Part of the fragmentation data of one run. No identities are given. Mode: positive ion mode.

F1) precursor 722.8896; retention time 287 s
strong (>30%): 722.8872 375.2238 300.1561 272.1617 254.1450 187.0694 86.0960
medium (5-30%): 573.8215 573.3179 282.1476 260.1939 201.1244 188.0746 129.1040

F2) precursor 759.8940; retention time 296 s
strong (>30%): 333.1378 204.0973 133.0589
medium (5-30%): 698.3675 446.2259 317.1747 316.1689 271.1497 243.1305 205.0990 187.0712 185.1279 157.1296 104.0523

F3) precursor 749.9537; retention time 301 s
strong (>30%): 482.2962 465.2864 464.2837
medium (5-30%): 500.3058 483.2953 466.2842
weak (<5%): 501.3018 484.2922 467.2888 339.2651 288.1253 208.0625 201.1632

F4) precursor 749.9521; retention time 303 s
strong (>30%): 464.2824
medium (5-30%): 500.3056 483.2989 482.2907 466.2819 465.2857
weak (<5%): 501.3127 484.2987 483.2371 467.2900 382.2058 201.1634 149.1354

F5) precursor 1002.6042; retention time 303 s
strong (>30%): 482.2928 465.2852 464.2826
medium (5-30%): 500.3031 483.2972 466.2852
weak (<5%): 1000.5983 999.6027 502.3077 501.3068 484.2906 467.2841

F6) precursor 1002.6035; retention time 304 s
strong (>30%): 482.2959 465.2888 464.2862
medium (5-30%): 500.3063 483.3002 466.2872
weak (<5%): 1000.6074 999.6099 502.3169 501.3085 484.2967 467.2912 464.1674 462.2679

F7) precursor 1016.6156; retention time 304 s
strong (>30%): 1000.5875 999.6026 522.2852 517.3287 500.3005 498.2830 483.2929 482.2931 465.2857 464.2844
medium (5-30%): 1001.6038 518.3253 516.3020 501.3142

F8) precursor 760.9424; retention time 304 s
strong (>30%): 522.2862 465.2748 464.2755
medium (5-30%): 523.2858 504.2928 500.2971 484.3087 483.2836 482.2894 482.2455 480.2716 475.1649 466.3037 466.2586

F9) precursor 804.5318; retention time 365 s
strong (>30%): 490.2871
medium (5-30%): 491.2904 490.2343 432.2206 431.2157 104.1043
weak (<5%): 586.3021 337.2668 257.1382 186.0830 184.0675 140.0754 136.0730 120.0797

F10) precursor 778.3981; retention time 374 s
strong (>30%): 532.2997 313.2753 184.0700
medium (5-30%): 563.3097 562.3053 533.3070 494.3226 457.2387 294.0789 220.0361 206.1057 185.1274 152.0694 140.0721

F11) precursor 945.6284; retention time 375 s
strong (>30%): 495.3235 494.3232 452.3141 104.1063
medium (5-30%): 945.6274 516.3063 496.3344 494.2626 476.3083 453.3163 184.0739
weak (<5%): 455.3371 454.3317 337.2813

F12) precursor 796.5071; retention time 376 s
strong (>30%): 516.3090 457.2321
medium (5-30%): 517.3178 120.0818 104.1082
weak (<5%): 518.3126 494.3294 459.2476 458.2586 458.2258 231.0950 146.9882 136.0751 86.0984

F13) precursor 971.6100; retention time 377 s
strong (>30%): 495.3256 494.3253
medium (5-30%): 737.3828 516.2938 496.3336 480.3361 478.2900 452.3175 338.2755 337.2754 287.2347 184.0666 104.1054
weak (<5%): 361.2692

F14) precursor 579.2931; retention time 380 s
strong (>30%): 184.0721 104.1067
medium (5-30%): 155.0097 135.0832 86.0975
weak (<5%): 448.2997 378.9887 314.2693 248.2475 215.1364 166.0646 156.0117 137.1379 98.9852

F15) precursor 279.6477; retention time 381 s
strong (>30%): 240.1019 184.0758 125.0022
medium (5-30%): 228.9817 216.9765 198.9695 190.9631 181.0268 180.9616 172.9518 136.9349 112.9930 104.1099 86.0947

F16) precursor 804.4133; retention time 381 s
strong (>30%): 558.3176 542.3164 483.2474 339.2878 184.0733
medium (5-30%): 588.3373 559.3187 543.3203 540.3137 484.2517 337.2742 220.0380 152.0696 146.9809

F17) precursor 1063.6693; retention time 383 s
strong (>30%): 544.3401 520.3411 184.0723
medium (5-30%): 1063.6804 545.3412 542.3244 521.3434 185.0743
weak (<5%): 567.3272 566.3271 546.3507 526.3247 522.3423 502.3322

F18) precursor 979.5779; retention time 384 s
strong (>30%): 503.2951 502.2905 479.2940 478.2926 361.2730 337.2735
medium (5-30%): 504.3031 484.2837 482.3171 480.3415 460.2852 338.2747 198.0525 184.0707

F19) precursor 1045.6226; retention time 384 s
strong (>30%): 545.3376 544.3395 184.0732
medium (5-30%): 569.3383 568.3402 566.3149 548.2743 526.2941 524.2676 521.3493 520.3442 502.2900 185.0793 104.1027

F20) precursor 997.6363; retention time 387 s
strong (>30%): 520.3386
medium (5-30%): 544.3447 521.3458 480.3400 479.3430 478.3355 184.0733 104.1046
weak (<5%): 970.0660 542.3228 522.3436 502.3333 481.3380 185.0901

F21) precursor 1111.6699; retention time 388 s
strong (>30%): 1111.6777 568.3410 544.3420
medium (5-30%): 1109.6616 590.3231 570.3433 569.3438 566.3248 545.3472 542.3235 520.3400 184.0747 104.1079
weak (<5%): 647.4294

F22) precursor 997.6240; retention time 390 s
strong (>30%): 544.3408 542.3240 520.3416
medium (5-30%): 545.3503 543.3277 521.3577 184.0746 104.1081
weak (<5%): 574.3151 546.3516 542.2574 542.2324 217.0616 120.0794

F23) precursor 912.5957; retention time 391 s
strong (>30%): 542.3176
medium (5-30%): 544.3217 543.3234 484.2491 483.2555 462.2923 313.2717 277.1532 242.1474 223.0227 188.0919 184.0772 136.0786 104.1054

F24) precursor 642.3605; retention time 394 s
strong (>30%): 339.2888 188.0919
medium (5-30%): 558.3195 540.3073 340.2903 294.0715 220.0402 206.1034 170.0784 152.0702 140.0699 134.0598 122.0605
weak (<5%): 324.0789

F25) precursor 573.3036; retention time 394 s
strong (>30%): 313.2724 184.0742
medium (5-30%): 314.2732 261.0301 239.2366 173.0213 155.0098 145.0502 98.9853 95.0851
weak (<5%): 387.2935 315.2773 262.0429 88.0380

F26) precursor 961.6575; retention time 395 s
strong (>30%): 496.3452 454.2943 313.2750 184.0731
medium (5-30%): 518.3315 508.3337 506.3625 505.3092 504.3151 497.3246 466.3302 455.3047 436.2917 314.2752

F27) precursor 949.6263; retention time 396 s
strong (>30%): 496.3388 184.0723
medium (5-30%): 497.3417 454.2910 313.2734 185.0761
weak (<5%): 498.3470 498.2710 478.3299 455.2966 436.2807 393.2371 314.2734

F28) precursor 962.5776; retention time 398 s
strong (>30%): 454.2896 340.2932 339.2888 313.2740
medium (5-30%): 480.3122 455.2985 436.2835 393.2370 339.2326 337.2775 282.2782 216.0639 184.0723 120.0798

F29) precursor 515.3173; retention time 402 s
strong (>30%): 459.2503 104.1074
medium (5-30%): 478.3337 313.2751 146.9823
weak (<5%): 515.3215 479.3394 478.2625 460.2534 449.1999 314.2719 240.1014 105.1125 86.0961

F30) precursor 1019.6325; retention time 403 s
strong (>30%): 522.3589 496.3412 184.0729
medium (5-30%): 1017.6954 523.3625 518.3269 497.3473 104.1074
weak (<5%): 1015.6835 520.3333 519.3304 498.3484 478.3303 185.0769

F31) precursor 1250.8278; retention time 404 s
strong (>30%): 497.3380 496.3378
medium (5-30%): 1219.1102 1017.7523 1017.6620 1003.7047 991.6779 580.4255 523.3564 522.3548 520.3150 518.3204 498.3596 480.3083

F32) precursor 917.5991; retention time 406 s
strong (>30%): 480.3079 438.2977 339.2889
medium (5-30%): 481.3111 463.3030 462.2979 439.3017 340.2934
weak (<5%): 482.3158 420.2867 419.2575 284.2929 266.2832 216.0608

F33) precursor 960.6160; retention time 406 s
strong (>30%): 523.3580 522.3557 480.3088 438.2987 184.0731
medium (5-30%): 481.3098 462.2946 439.2990 339.2878
weak (<5%): 524.3582 524.2985 520.3444 419.2584 185.0745

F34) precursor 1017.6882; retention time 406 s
strong (>30%): 1017.6955 522.3562 496.3401 438.3001 184.0741
medium (5-30%): 580.4344 540.3659 523.3544 498.3407 497.3387 496.2868 439.3035 284.3110 104.1075

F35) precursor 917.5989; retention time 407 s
strong (>30%): 480.3069 438.2969 339.2896
medium (5-30%): 496.3351 482.3078 482.2782 481.3155 462.2949 439.2996 420.2874 419.2575 340.2884 266.2838 216.0645

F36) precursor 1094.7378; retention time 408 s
strong (>30%): 439.3013 438.2969
medium (5-30%): 876.5914 875.5861 574.3157 524.2961 496.3391 440.3051 438.2421 198.0589
weak (<5%): 576.3150 497.3603 460.2732 395.2517

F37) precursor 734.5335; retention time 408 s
strong (>30%): 438.2989 266.2829
medium (5-30%): 439.3002 421.2864 420.2847 364.2595 284.2968 267.2854 198.0524 184.0744 155.0119
weak (<5%): 440.3000 365.2642 185.0761

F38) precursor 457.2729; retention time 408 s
strong (>30%): 417.2397 176.9908
medium (5-30%): 451.2141 433.2179 399.2303 314.2739 313.2712 308.9417 284.2915 266.2751 246.9941 228.9785 194.9958 120.9626

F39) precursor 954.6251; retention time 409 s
strong (>30%): 522.3630
medium (5-30%): 544.3655 523.3467 518.3223 504.3512 439.3123 438.3115 266.2846 184.0758 104.1073
weak (<5%): 485.2773 459.2454 314.2728 313.2711

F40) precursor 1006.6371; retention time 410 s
strong (>30%): 523.3527 522.3472 482.3552
medium (5-30%): 1004.7013 1003.6959 524.3550 483.3586 184.0739 104.1065
weak (<5%): 525.3574 504.3407 484.3644

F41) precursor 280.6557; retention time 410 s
strong (>30%): 216.9807 184.0742 104.1093
medium (5-30%): 258.0459 246.9931 228.9838 210.9651 198.9727 167.0233 162.9511 131.0016 125.0015 112.9895 86.0946

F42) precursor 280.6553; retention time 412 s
strong (>30%): 184.0724 104.1084
medium (5-30%): 244.0261 228.9821 216.9669 210.9651 198.9695 190.9629 185.0762 172.9488 136.9061 124.9990 112.9898 109.1014

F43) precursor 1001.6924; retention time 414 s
strong (>30%): 522.3547 480.3440
medium (5-30%): 1001.6949 523.3625 520.3444 482.3584 481.3488 184.0725 104.1041
weak (<5%): 524.3632 518.3223 504.3359 502.3239 496.3336

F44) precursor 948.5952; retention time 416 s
strong (>30%): 464.3155
medium (5-30%): 482.3629 481.3515 480.3510 466.3187 465.3181 446.3065 310.3090 292.2971
weak (<5%): 486.2915 447.3071 198.0481 173.0203 104.1085

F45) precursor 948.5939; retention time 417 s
strong (>30%): 465.3220 464.3162
medium (5-30%): 544.3500 510.3605 482.3579 481.3533 480.3454 466.3162 465.2778 464.2585 446.2965 313.2663 310.3166 155.0091

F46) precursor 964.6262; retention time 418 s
strong (>30%): 480.3520
medium (5-30%): 502.3270 496.3329 483.3611 482.3605 482.3248 481.3548 449.2644 313.2735 313.2403 104.0993
weak (<5%): 464.2796 313.1736 147.0682

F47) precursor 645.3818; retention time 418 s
strong (>30%): 341.3071 188.0927
medium (5-30%): 561.3423 560.3414 542.3249 342.3119 294.0783 220.0403 206.1031 189.0941 170.0827 152.0691 140.0684 122.0599

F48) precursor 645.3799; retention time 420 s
strong (>30%): 560.3365 341.3057 188.0893
medium (5-30%): 561.3353 542.3251 349.2334 342.3038 341.2602 220.0391 206.1049 170.0844 152.0691 140.0719 134.0581

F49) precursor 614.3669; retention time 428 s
strong (>30%): 341.3036
medium (5-30%): 561.3399 560.3254 542.3279 342.3022 294.0750 276.0580 220.0352 176.0917 159.0822 158.0809 140.0684 122.0560
weak (<5%): 112.0708

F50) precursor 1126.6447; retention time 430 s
strong (>30%): 527.3227 526.3176 341.3062
medium (5-30%): 528.3332 527.2570 508.3017 508.2467 422.2857 421.2672 343.3117 342.3092 106.0514
weak (<5%): 509.2954 354.3040

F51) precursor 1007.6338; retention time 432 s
strong (>30%): 482.3231 341.3047
medium (5-30%): 526.3195 483.3251 464.3138 342.3081
weak (<5%): 527.3183 508.3041 484.3291 465.3167 422.2764 421.2694 310.3085 216.0656

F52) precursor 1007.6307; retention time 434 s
strong (>30%): 482.3244
medium (5-30%): 526.3138 483.3271 464.3139 342.3072 341.3042
weak (<5%): 527.3190 524.3714 508.3007 484.3304 465.3160 421.2701 310.3098 216.0619

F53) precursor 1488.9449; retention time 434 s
strong (>30%): 1007.6261 964.6481 963.6390 482.3239
medium (5-30%): 1488.9457 1009.6304 1008.6320 965.6556 963.5433 525.3672 524.3765 484.3347 483.3226 341.3068

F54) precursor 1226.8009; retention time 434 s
strong (>30%): 482.3275
medium (5-30%): 964.6421 963.6471 484.3358 483.3328 482.2720
weak (<5%): 1008.6527 965.5718 527.3128 526.3058 504.3230 465.3265

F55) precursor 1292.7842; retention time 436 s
strong (>30%): 526.3137 525.3696 524.3771 482.3262
medium (5-30%): 1053.5970 1052.6003 1051.5999 1008.6464 1007.6528 548.2830 528.3135 527.3130 483.3220 341.3036

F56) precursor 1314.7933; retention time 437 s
strong (>30%): 1051.6394 527.3237 526.3208 525.3762 524.3759
medium (5-30%): 1053.6440 1052.6404 1051.5070 783.6008 548.2986 528.3109 496.3464 482.3338 184.0785

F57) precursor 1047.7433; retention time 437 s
strong (>30%): 526.3130 524.3721 508.3030 341.3041
medium (5-30%): 527.3198 525.3665 509.3048 421.2653 354.2995 342.3137 260.0517 184.0724 106.0491
weak (<5%): 422.2703

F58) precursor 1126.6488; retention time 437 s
strong (>30%): 526.3137 341.3044
medium (5-30%): 527.3228 524.3713 509.3038 508.3066 421.2798 354.2937 342.3116 341.2547 184.0741 106.0486
weak (<5%): 524.3176 422.2851

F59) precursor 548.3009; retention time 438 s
strong (>30%): 461.2638 341.3063 207.9984 195.0048 184.0762 146.9817
medium (5-30%): 548.2953 487.2862 477.2361 462.2692 443.2591 342.3042 120.9644 104.1080

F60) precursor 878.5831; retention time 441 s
strong (>30%): 526.3182 421.2744 341.3083
medium (5-30%): 527.3228 509.3239 508.3105 422.2874 354.3076 342.3095 260.0541 155.0097 106.0509
weak (<5%): 242.0429 173.0251

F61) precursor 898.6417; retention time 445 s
strong (>30%): 546.3661
medium (5-30%): 548.3721 547.3701 488.2945 487.2906 104.1093
weak (<5%): 548.3207 524.3851 489.2973 372.2544

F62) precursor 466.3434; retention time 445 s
strong (>30%): 294.3225
medium (5-30%): 312.3364 295.3261 155.0131
weak (<5%): 466.3383 393.3007 392.2998 313.3397 296.3251 184.0759 142.0314 98.9817 97.1029 84.0830

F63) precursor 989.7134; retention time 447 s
strong (>30%): 525.3822 524.3783
medium (5-30%): 526.3829 467.3415 466.3335 184.0768
weak (<5%): 546.3651 526.3210 522.3593 506.3674 448.3281 341.3100 294.3212 104.1087

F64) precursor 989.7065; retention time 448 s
strong (>30%): 525.3802 524.3777 466.3339
medium (5-30%): 546.3611 526.3837 526.3186 467.3358 184.0731 104.1084
weak (<5%): 527.3820 522.3616 506.3661 341.3102 294.3215

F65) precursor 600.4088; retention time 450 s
strong (>30%): 341.3053 184.0750
medium (5-30%): 342.3154 185.0749 155.0074 125.0009 121.1086 104.1079 98.9836
weak (<5%): 600.4108 397.0262 250.1820 105.1098 95.0851

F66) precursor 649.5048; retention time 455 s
strong (>30%): 321.2401
medium (5-30%): 351.2505 322.2488 319.2231 311.2565 229.0857
weak (<5%): 352.2461 323.1967 321.2911 320.2233 288.1688 252.2417 181.1020 114.0919

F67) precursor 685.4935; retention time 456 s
strong (>30%): 385.1882 383.1885 354.2623 353.2574 352.2546 351.2495 311.2565 237.2202
medium (5-30%): 387.1876 386.1915 384.1964 357.2301 329.2693 219.2101

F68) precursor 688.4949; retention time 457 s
strong (>30%): 387.1859 385.1906 311.2608 237.2222
medium (5-30%): 386.1898 383.1874 358.2267 357.7276 357.2256 329.2716 312.2639 255.2297 238.2246 219.2112

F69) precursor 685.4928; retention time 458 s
strong (>30%): 387.1846 385.1896 383.1890 354.2590 353.2581 352.2564 351.2510 329.2708 311.2598 237.2226
medium (5-30%): 386.1876 327.1599 255.2320 219.2091

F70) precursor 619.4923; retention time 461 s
strong (>30%): 540.0064 477.9917 333.2411 321.2419
medium (5-30%): 558.0167 540.9993 475.9901 455.9827 415.9752 413.9865 393.9721 333.9383 331.9523 322.2402

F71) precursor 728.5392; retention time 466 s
strong (>30%): 377.2672
medium (5-30%): 401.2697 378.2722 184.0724
weak (<5%): 402.2775 363.2925 337.2763

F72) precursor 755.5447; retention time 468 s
strong (>30%): 401.2670
medium (5-30%): 402.2704 378.2678 377.2657 184.0738
weak (<5%): 403.2720 379.2668

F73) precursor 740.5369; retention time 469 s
strong (>30%): 413.2019 411.2039 337.2728 263.2375 245.2263
medium (5-30%): 412.2119 409.1994 387.2710 343.1613 338.2804 313.0953 306.2787 264.2397 184.0747

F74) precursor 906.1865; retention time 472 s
strong (>30%): 552.4026 551.8976 551.3958 374.7607 374.2593
medium (5-30%): 554.3472 552.8902 375.2574 369.3384
weak (<5%): 904.4858 553.3812 548.3015 375.7507 355.2752

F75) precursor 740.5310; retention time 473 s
strong (>30%): 411.2007 263.2356 184.0730
medium (5-30%): 740.5370 738.5262 427.2766 417.1987 413.2013 412.2086 409.1928 337.2731 306.2773 264.2423 245.2241

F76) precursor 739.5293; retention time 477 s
strong (>30%): 739.5387 383.2534 184.0721
medium (5-30%): 413.1990 412.1922 411.2063 409.1856 385.2548 384.2524 378.2806 377.2739 313.2877 245.2273 233.0124

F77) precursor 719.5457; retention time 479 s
strong (>30%): 377.2669 365.2674
medium (5-30%): 378.2707 366.2720 184.0719
weak (<5%): 379.2755 367.2760

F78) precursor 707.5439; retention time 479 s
strong (>30%): 365.2714
medium (5-30%): 377.2747 366.2776 184.0773
weak (<5%): 378.2745 367.2813 351.2626

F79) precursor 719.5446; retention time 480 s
strong (>30%): 377.2660
medium (5-30%): 379.2707 378.2704 366.2690 365.2667 184.0748
weak (<5%): 367.2788 363.2542 306.2811 282.2826

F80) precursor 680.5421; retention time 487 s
strong (>30%): 353.2674 351.2320
medium (5-30%): 354.2710 352.2354 349.2723
weak (<5%): 350.2761

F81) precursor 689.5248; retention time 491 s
strong (>30%): 356.2768 355.2722 354.2692 353.2652 313.2753 239.2364
medium (5-30%): 480.2571 479.2485 387.2039 360.2510 359.2440 358.2798 314.2806 184.0765

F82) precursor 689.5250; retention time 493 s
strong (>30%): 356.2751 355.2742 354.2685 353.2667 313.2741
medium (5-30%): 481.2472 480.2499 359.2457 339.2935 314.2728 265.2555 240.2376 239.2335 184.0734

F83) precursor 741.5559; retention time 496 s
strong (>30%): 385.2602 381.2889 380.2854 379.2825 184.0740
medium (5-30%): 415.2161 413.2181 386.7609 386.2578 385.7603 382.2928 339.2928 265.2523 253.1370

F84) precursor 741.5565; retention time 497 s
strong (>30%): 381.2874 380.2866 379.2838 184.0740
medium (5-30%): 413.2148 386.7633 386.2727 385.7610 385.2667 382.2892 380.2345 306.2790 265.2512 169.0287

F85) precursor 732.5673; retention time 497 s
strong (>30%): 379.2822 377.2667
medium (5-30%): 380.2842 378.2693 184.0729

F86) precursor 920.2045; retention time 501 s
strong (>30%): 564.4086 563.9065 563.4106 413.2225 386.7621 386.2595 385.7628 385.2623 357.3017 339.2906 265.2525
medium (5-30%): 564.9074 415.2133 358.3033

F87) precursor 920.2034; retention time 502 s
strong (>30%): 563.9080 563.4084 413.2179 386.2612 385.7620 385.2597 357.2981 339.2903 265.2530
medium (5-30%): 564.4092 415.2193 411.2231 386.7660 358.3063

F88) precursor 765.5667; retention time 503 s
strong (>30%): 184.0742 169.0266 113.0003
medium (5-30%): 627.5363 411.2838 409.2750 297.2801 187.0382 185.0767 123.1171
weak (<5%): 410.2805 405.3052 239.2338 170.0312

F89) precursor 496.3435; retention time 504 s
strong (>30%): 184.0749
medium (5-30%): 496.3374 397.4051 349.2009 321.2039 313.2890 290.1386 280.2480 186.0729 181.0335 140.0666 104.1033 87.0979
weak (<5%): 86.0985

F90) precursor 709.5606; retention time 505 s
strong (>30%): 379.2841 184.0744
medium (5-30%): 380.2819 354.2731 353.2686 352.2541 351.2502 265.2522 185.0810
weak (<5%): 377.2786 186.0766 151.1509 135.1191 124.9998

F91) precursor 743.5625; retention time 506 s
strong (>30%): 184.0739
medium (5-30%): 743.5643
weak (<5%): 741.5498 431.2555 415.2182 413.2057 340.3053 339.2864 308.2990 306.2741 265.2621 247.2385 185.0786 121.0981

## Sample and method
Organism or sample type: Mus musculus
Acquired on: maXis
Preparation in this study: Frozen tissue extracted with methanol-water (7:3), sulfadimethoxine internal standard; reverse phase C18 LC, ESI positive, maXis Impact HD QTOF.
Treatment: gavage of Tyrosocholic acid
Extract: methanol-water (7:3)
Material: stomach
Health: healthy
Background: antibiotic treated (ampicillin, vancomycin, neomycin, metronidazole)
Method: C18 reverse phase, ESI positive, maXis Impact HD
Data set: Antibiotic Mice All Tissue
Keywords: Antibiotics, Bile Acids, Mice tissue
